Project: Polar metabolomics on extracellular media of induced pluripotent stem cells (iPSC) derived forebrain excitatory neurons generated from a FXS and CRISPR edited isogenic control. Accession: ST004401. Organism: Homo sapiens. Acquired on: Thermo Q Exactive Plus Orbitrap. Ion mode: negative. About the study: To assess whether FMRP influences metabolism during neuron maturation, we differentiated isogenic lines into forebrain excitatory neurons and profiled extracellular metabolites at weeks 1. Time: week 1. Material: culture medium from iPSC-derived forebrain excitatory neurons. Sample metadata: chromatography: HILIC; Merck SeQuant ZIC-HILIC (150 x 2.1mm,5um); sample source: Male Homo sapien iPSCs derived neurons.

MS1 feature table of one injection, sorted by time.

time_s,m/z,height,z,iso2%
267,92.013,4.7e4,-,-
267,163.025,3.1e4,-,-
267,249.055,3.0e4,-,-
268,117.020,1.6e5,-,-
268,198.088,6.8e4,-,-
268,149.071,5.1e4,-,-
268,156.066,4.5e4,-,-
268,79.956,4.3e4,-,-
268,220.059,4.2e4,-,-
268,163.070,3.9e4,-,-
268,233.104,3.8e4,-,-
268,147.075,3.7e4,-,-
268,164.890,3.7e4,-,-
270,74.992,4.5e4,-,-
270,137.009,3.3e4,-,-
271,186.067,5.6e4,-,-
271,157.086,4.5e4,-,-
273,73.028,1.5e5,-,-
273,303.081,4.2e4,-,-
273,148.070,4.0e4,-,-
273,240.085,3.9e4,-,-
273,107.031,3.3e4,-,-
274,206.068,4.8e4,-,-
274,154.946,4.8e4,-,-
274,96.044,4.7e4,-,-
274,176.065,4.7e4,-,-
274,158.081,4.5e4,-,-
274,129.045,4.1e4,-,-
274,99.055,3.9e4,-,-
274,221.068,3.5e4,-,-
276,117.020,2.0e5,-,-
276,243.081,1.1e5,-,-
276,180.041,6.5e4,-,-
276,216.052,5.4e4,-,-
276,171.030,5.0e4,-,-
276,194.056,5.0e4,-,-
276,76.987,4.0e4,-,-
276,178.025,3.3e4,-,-
277,137.054,5.9e4,-,-
277,160.087,4.7e4,-,-
277,201.041,4.7e4,-,-
277,127.014,4.0e4,-,-
278,84.950,8.4e4,-,-
278,207.088,7.0e4,-,-
278,186.041,5.4e4,-,-
278,176.093,5.3e4,-,-
278,211.081,5.0e4,-,-
278,199.098,4.3e4,-,-
278,109.051,4.1e4,-,-
278,167.045,4.0e4,-,-
278,147.075,3.8e4,-,-
278,179.093,3.4e4,-,-
278,174.049,3.2e4,-,-
278,224.069,2.9e4,-,-
280,206.046,8.2e4,-,-
280,88.039,7.8e4,-,-
280,123.066,5.8e4,-,-
280,151.070,5.6e4,-,-
280,137.071,5.5e4,-,-
280,155.045,4.8e4,-,-
280,72.992,4.5e4,-,-
280,152.082,4.3e4,-,-
280,124.039,3.8e4,-,-
280,163.025,3.7e4,-,-
281,82.953,2.5e5,-,-
281,138.019,8.7e4,-,-
281,71.012,4.9e4,-,-
281,134.894,4.7e4,-,-
281,139.061,4.4e4,-,-
281,240.143,3.4e4,-,-
282,468.129,2.3e5,1,-
283,163.112,5.3e4,-,-
283,157.086,4.1e4,-,-
283,281.100,3.7e4,-,-
283,163.014,3.5e4,-,-
283,228.100,3.2e4,-,-
283,297.111,3.1e4,-,-
284,356.160,4.3e4,-,-
284,310.029,3.7e4,-,-
285,348.107,3.4e4,-,-
286,190.036,1.1e5,-,-
286,134.054,5.6e4,-,-
286,192.077,5.1e4,-,-
286,151.039,3.8e4,-,-
286,417.102,3.3e4,-,-
286,151.014,2.9e4,-,-
286,238.040,2.9e4,-,-
287,144.102,5.1e4,-,-
287,457.098,3.9e4,1,-
289,72.008,9.9e4,-,-
289,164.057,7.7e4,-,-
289,135.038,7.4e4,-,-
289,93.045,7.1e4,-,-
289,143.070,5.7e4,-,-
289,199.098,4.7e4,-,-
289,192.088,4.7e4,-,-
289,126.055,4.3e4,-,-
289,248.054,4.1e4,-,-
289,148.070,3.7e4,-,-
289,298.107,3.3e4,-,-
289,222.099,3.0e4,-,-
289,578.187,3.7e4,1,-
290,165.091,8.9e4,-,-
290,211.097,6.1e4,-,-
290,217.119,5.1e4,-,-
290,255.088,4.8e4,-,-
290,232.924,4.0e4,-,-
290,241.072,3.5e4,-,-
290,260.130,3.4e4,-,-
290,257.067,3.4e4,-,-
290,236.124,3.3e4,-,-
290,240.871,3.0e4,-,-
290,254.076,3.0e4,-,-
290,250.053,3.6e4,-,-
291,170.996,3.0e5,-,-
291,204.064,2.6e5,-,-
291,375.160,2.0e5,-,-
291,186.092,1.8e5,-,-
291,513.186,1.4e5,1,-
291,222.030,1.0e5,-,-
291,207.085,9.2e4,-,-
291,164.058,9.1e4,-,-
291,221.154,7.8e4,-,-
291,97.162,4.2e4,-,-
291,269.104,4.1e4,-,-
291,233.155,3.7e4,-,-
291,297.098,3.3e4,-,-
291,341.124,3.1e4,-,-
291,266.105,3.1e4,-,-
293,243.062,2.1e5,1,-
293,538.195,1.4e5,1,-
293,391.126,9.8e4,-,-
293,229.072,7.0e4,-,-
293,215.057,6.9e4,-,-
293,235.073,6.8e4,-,-
293,115.920,6.4e4,-,-
293,79.956,6.3e4,-,-
293,170.081,4.7e4,-,-
293,516.200,4.5e4,1,-
293,451.134,4.5e4,-,-
293,245.079,4.2e4,-,-
293,340.204,3.9e4,-,-
293,228.053,3.7e4,-,-
293,264.124,3.5e4,-,-
293,284.115,3.3e4,-,-
294,408.142,2.2e5,1,-
294,416.098,2.0e5,-,-
294,352.136,2.0e5,-,-
294,92.974,1.8e5,-,-
294,144.081,1.2e5,-,-
294,306.058,1.0e5,-,-
294,279.039,9.4e4,-,-
294,185.111,8.7e4,-,-
294,121.059,8.1e4,-,-
294,142.050,7.8e4,-,-
294,100.932,7.4e4,-,-
294,112.050,6.6e4,-,-
294,550.150,5.5e4,1,85
294,246.057,4.8e4,-,-
294,376.163,4.7e4,-,-
294,243.088,4.6e4,-,-
294,185.154,4.5e4,-,-
294,312.173,4.3e4,-,-
294,223.108,3.9e4,-,-
294,344.136,3.7e4,-,-
294,281.036,3.7e4,-,-
294,562.222,3.2e4,-,-
294,246.063,3.1e4,-,-
295,401.133,3.8e4,-,-
295,683.268,3.4e4,1,-
296,196.062,2.7e5,-,-
296,89.013,2.2e5,-,-
296,117.020,2.0e5,-,-
296,389.121,1.9e5,1,-
296,151.062,1.8e5,-,-
296,255.100,1.4e5,-,-
296,229.084,1.4e5,-,-
296,241.084,1.3e5,-,-
296,132.039,1.3e5,-,-
296,242.104,1.3e5,-,-
296,158.054,1.2e5,-,-
296,154.061,1.1e5,-,-
296,220.084,1.1e5,-,-
296,269.116,1.1e5,-,-
296,72.008,1.1e5,-,-
296,226.109,9.6e4,-,-
296,131.043,9.3e4,-,-
296,108.032,9.1e4,-,-
296,160.070,9.0e4,-,-
296,146.060,8.3e4,-,-
296,190.061,8.2e4,-,-
296,271.095,7.9e4,-,-
296,236.093,7.2e4,-,-
296,152.071,7.2e4,-,-
296,205.061,6.7e4,-,-
296,100.998,6.3e4,-,-
296,231.088,6.3e4,-,-
296,195.067,6.2e4,-,-
296,271.131,5.8e4,-,-
296,141.030,5.8e4,-,-
